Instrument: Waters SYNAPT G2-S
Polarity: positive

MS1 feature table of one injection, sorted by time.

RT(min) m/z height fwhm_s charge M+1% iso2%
11.17 203.130 3.8e2 31 - - -
11.17 549.191 3.0e2 79 - - -
11.17 152.107 2.4e2 67 - - -
11.17 172.152 2.3e2 31 - - -
11.24 377.115 6.0e2 23 - - -
11.24 168.138 3.0e2 56 - - -
11.24 325.270 2.8e2 20 - - -
11.24 277.105 2.7e2 92 - - -
11.24 159.092 2.3e2 16 - - -
11.30 478.832 1.0e3 60 - - -
11.30 290.076 7.0e2 48 - - -
11.30 301.161 6.5e2 182 - - -
11.30 315.178 6.0e2 41 - - -
11.30 136.087 5.5e2 232 - - -
11.30 285.130 4.8e2 108 - - -
11.30 194.119 3.9e2 33 - - -
11.30 401.140 3.2e2 20 - - -
11.30 257.098 3.2e2 59 - - -
11.30 514.865 3.1e2 43 - - -
11.30 666.814 2.9e2 23 - - -
11.30 259.153 2.4e2 48 - - -
11.30 255.978 2.2e2 36 - - -
11.38 663.450 1.1e3 15 - - -
11.38 677.442 9.1e2 33 - - -
11.38 598.838 5.2e2 56 - - -
11.38 192.113 3.8e2 211 - - -
11.38 818.766 3.5e2 75 - - -
11.38 588.806 2.8e2 83 - - -
11.38 352.105 1.9e2 20 - - -
11.44 557.095 4.6e2 64 - - -
11.44 144.081 4.1e2 67 - - -
11.44 130.087 2.0e2 33 - - -
11.44 604.779 2.0e2 28 - - -
11.44 255.156 1.8e2 56 - - -
11.49 187.095 4.7e2 196 - - -
11.49 304.299 3.4e2 64 - - -
11.49 182.190 2.9e2 128 - - -
11.49 464.854 2.9e2 31 - - -
11.49 164.143 2.5e2 71 - - -
11.57 273.167 1.9e3 243 - - -
